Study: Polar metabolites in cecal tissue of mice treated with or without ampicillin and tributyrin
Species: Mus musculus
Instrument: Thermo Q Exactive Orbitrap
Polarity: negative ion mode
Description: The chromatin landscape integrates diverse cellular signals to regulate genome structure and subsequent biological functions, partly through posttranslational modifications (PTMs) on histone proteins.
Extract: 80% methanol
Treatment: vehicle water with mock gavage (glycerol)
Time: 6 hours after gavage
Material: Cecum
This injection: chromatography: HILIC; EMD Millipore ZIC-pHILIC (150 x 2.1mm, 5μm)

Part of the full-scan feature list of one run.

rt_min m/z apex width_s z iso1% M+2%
0.27 109.041 4.0e5 6 - - -
0.80 109.041 4.8e5 22 - - -
1.72 106.041 5.1e6 23 1 6 1
1.72 107.036 9.4e5 10 1 4 -
1.72 109.041 5.9e5 47 - - -
1.72 82.041 5.3e5 69 1 5 -
1.72 132.057 4.2e5 10 1 7 -
1.75 83.025 1.6e6 25 - - -
1.85 748.498 7.1e5 6 - - -
1.88 751.529 5.3e6 13 1 46 29
1.88 721.482 1.1e6 15 1 44 -
1.88 735.534 1.1e6 11 1 45 -
1.88 687.497 9.1e5 11 1 43 10
1.88 775.525 8.7e5 9 - - -
1.88 709.518 8.0e5 11 1 44 -
1.88 683.503 5.4e5 11 1 53 -
1.88 777.545 5.0e5 11 - - -
1.88 489.278 4.8e5 15 1 34 -
1.91 465.304 5.0e7 20 1 29 3
1.91 701.513 2.2e7 11 1 42 10
1.91 699.498 1.7e7 11 1 43 -
1.91 865.503 1.2e7 13 1 56 -
1.91 727.529 9.9e6 11 1 47 -
1.91 723.498 6.8e6 11 1 48 -
1.91 725.513 6.2e6 11 1 44 -
1.91 473.283 4.3e6 13 1 32 6
1.91 729.544 4.1e6 11 1 45 9
1.91 819.518 3.8e6 22 1 50 30
1.91 817.503 3.2e6 13 1 49 -
1.91 673.482 3.0e6 13 1 42 -
1.91 653.302 2.8e6 22 1 31 8
1.91 697.482 1.5e6 13 1 48 -
1.91 750.514 1.5e6 11 - - -
1.91 841.503 1.5e6 13 1 49 -
1.91 685.518 1.5e6 11 1 37 -
1.91 711.534 1.1e6 11 1 40 -
1.91 707.503 1.0e6 11 1 40 -
1.91 843.518 9.8e5 15 1 50 -
1.91 733.520 8.2e5 11 1 49 -
1.91 675.497 8.0e5 11 1 36 -
1.91 778.541 8.0e5 13 - - -
1.91 776.525 7.6e5 11 - - -
1.91 713.549 6.5e5 11 1 48 20
1.91 737.549 6.4e5 11 1 39 19
1.91 713.513 6.4e5 13 1 48 -
1.91 715.528 5.9e5 11 1 48 13
1.91 671.467 5.8e5 13 - - -
1.91 687.532 5.7e5 11 1 40 -
1.91 468.301 4.8e5 13 - - -
1.91 479.321 4.8e5 13 1 31 -
1.91 845.532 4.7e5 13 1 48 -
1.91 685.483 4.6e5 13 1 44 -
1.94 298.943 2.1e7 13 1 4 4
1.95 636.278 9.9e5 11 1 35 -
1.95 608.247 6.8e5 11 1 32 -
1.95 692.341 5.9e5 11 1 30 -
1.98 664.309 9.3e5 13 1 27 -
2.00 435.958 5.7e5 13 1 7 -
2.01 451.953 5.6e5 13 - - -
2.03 421.227 5.7e5 16 1 26 -
2.03 165.041 4.5e5 16 - - -
2.03 280.952 4.0e5 11 - - -
2.04 784.995 4.9e5 11 - - -
2.04 623.345 4.0e5 7 - - -
2.06 307.195 5.3e5 16 - - -
2.07 681.297 1.6e7 12 1 38 9
2.07 697.292 6.6e6 14 1 37 10
2.07 663.521 1.1e6 12 1 50 -
2.07 689.537 6.5e5 12 1 51 -
2.07 665.536 5.8e5 12 - - -
2.07 637.505 5.4e5 14 1 41 -
2.07 665.356 4.8e5 7 - - -
2.09 311.169 3.0e7 12 1 19 4
2.09 325.184 2.8e7 12 1 18 4
2.09 265.148 1.5e7 12 1 13 4
2.09 339.200 1.0e7 14 1 21 4
2.09 307.159 4.4e6 9 1 15 17
2.09 293.143 2.7e6 9 1 14 17
2.09 293.179 2.1e6 12 1 15 6
2.09 279.164 1.5e6 11 1 13 -
2.09 309.174 8.3e5 12 1 22 -
2.09 335.190 8.1e5 11 1 20 29
2.09 321.174 7.6e5 11 - - -
2.09 183.012 4.7e5 11 - - -
2.10 655.422 3.5e6 12 1 44 10
2.10 467.300 1.6e6 9 - - -
2.10 481.300 1.2e6 14 1 35 26
2.10 686.422 9.5e5 9 1 40 -
2.10 490.357 9.3e5 9 1 37 -
2.10 700.438 9.0e5 10 1 49 -
2.10 661.506 8.6e5 12 1 42 -
2.10 441.253 7.4e5 12 1 35 39
2.10 446.332 6.2e5 10 - - -
2.10 695.511 5.5e5 11 1 45 -
2.10 462.326 5.3e5 10 - - -
2.10 672.405 5.2e5 9 - - -
2.10 679.516 4.9e5 11 1 52 -
2.10 677.501 4.8e5 11 - - -
2.10 529.463 4.5e5 12 1 37 -
2.10 457.226 4.5e5 12 - - -
2.10 525.380 4.5e5 12 1 41 -
2.10 549.254 4.1e5 12 - - -
2.12 297.153 1.7e7 12 1 18 4
2.12 275.169 1.8e6 10 1 17 -
2.12 311.296 1.0e6 12 1 25 -
2.12 283.138 9.6e5 10 - - -
2.12 269.122 9.1e5 10 1 16 -
2.12 303.200 7.4e5 9 1 21 -
2.12 323.169 6.3e5 9 - - -
2.12 321.211 4.1e5 14 - - -
2.12 745.504 5.7e6 9 - - -
2.12 761.534 2.8e6 10 - - -
2.12 731.524 2.4e6 9 1 33 -
2.12 535.274 2.1e6 10 1 30 -
2.12 769.503 2.1e6 10 - - -
2.12 797.535 1.5e6 10 - - -
2.12 733.501 1.2e6 10 - - -
2.12 794.506 1.1e6 10 - - -
2.12 795.515 1.1e6 9 1 52 -
2.12 719.489 1.0e6 10 - - -
2.12 447.333 9.1e5 14 1 22 -
2.12 793.502 8.3e5 23 - - -
2.12 691.494 5.4e5 7 - - -
2.12 703.491 5.3e5 9 - - -
2.12 655.149 4.8e5 14 - - -
2.12 757.539 4.8e5 5 1 35 -
2.12 717.507 4.7e5 9 - - -
2.12 669.605 4.4e5 9 - - -
2.12 714.454 4.0e5 7 1 62 -
2.12 549.289 4.0e5 10 1 40 -
2.15 283.264 8.4e7 14 1 19 2
2.15 403.307 3.7e7 16 1 25 4
2.15 327.233 3.6e6 10 1 26 -
2.15 420.251 2.0e6 14 1 20 -
2.15 374.245 2.0e6 14 - - -
2.15 305.249 1.5e6 12 - - -
2.15 309.280 1.4e6 14 1 24 -
2.15 116.929 1.3e6 9 - - -
2.15 72.989 1.2e6 12 - - -
2.15 329.249 9.2e5 10 1 26 -
2.15 437.268 8.1e5 9 - - -
2.15 399.275 8.1e5 14 1 25 -
2.15 417.286 6.7e5 14 - - -
2.15 327.254 6.3e5 16 1 18 -
2.15 413.197 5.9e5 12 1 38 -
2.15 747.518 6.1e7 12 - - -
2.15 641.573 9.1e6 12 1 47 13
2.15 461.268 7.0e6 10 1 26 -
2.15 463.284 6.6e6 10 1 32 -
2.15 687.579 4.7e6 12 1 45 14
2.15 715.610 2.5e6 10 1 50 18
2.15 723.595 2.4e6 18 1 52 -
2.15 438.271 2.3e6 8 1 30 7
2.15 485.267 2.3e6 10 1 35 -
2.15 551.269 1.8e6 10 - - -
2.15 798.543 1.3e6 12 1 64 -
2.15 656.501 8.5e5 9 1 48 -
2.15 487.284 8.5e5 10 - - -
2.15 477.344 7.8e5 16 1 18 -
2.15 499.365 7.3e5 10 - - -
2.15 693.437 7.0e5 10 - - -
2.15 509.269 5.7e5 10 - - -
2.15 483.252 5.5e5 10 - - -
2.15 635.526 4.9e5 10 - - -
2.15 671.143 4.4e5 12 - - -
2.15 756.555 4.3e5 19 - - -
2.15 759.519 4.3e5 9 - - -
2.15 559.473 4.2e5 5 - - -
2.15 605.407 4.1e5 7 - - -
2.15 451.283 4.0e5 7 - - -
2.18 281.249 3.3e7 12 1 19 -
2.18 303.233 6.7e6 12 1 22 3
2.18 329.270 1.3e6 16 1 23 59
2.18 393.278 1.1e6 9 1 24 24
2.18 269.249 1.1e6 14 - - -
2.18 301.217 8.7e5 12 1 27 -
2.18 365.247 7.8e5 9 1 24 21
2.18 307.264 7.7e5 12 1 23 -
2.18 255.106 5.2e5 9 - - -
2.18 237.125 5.2e5 14 - - -
2.18 401.291 5.1e5 16 1 31 -
2.18 613.542 2.0e7 12 1 43 9
2.18 459.203 1.7e7 14 1 26 6
2.18 611.526 7.6e6 12 1 39 -
2.18 639.558 5.4e6 10 1 39 -
2.18 609.511 4.1e6 12 1 39 -
2.18 695.565 3.7e6 10 1 41 14
2.18 771.518 3.6e6 14 - - -
2.18 659.548 3.5e6 10 1 40 12
2.18 637.542 3.2e6 10 1 45 -
2.18 449.313 1.5e6 16 1 19 -
2.18 552.273 1.3e6 12 - - -
2.18 800.559 1.2e6 7 1 50 -
2.18 537.290 1.1e6 10 1 26 -
2.18 743.475 1.1e6 12 - - -
2.18 694.568 9.9e5 10 - - -
2.18 870.589 9.0e5 21 - - -
2.18 868.570 8.7e5 16 1 44 -
2.18 658.516 8.2e5 10 1 37 -
2.18 627.153 7.8e5 10 - - -
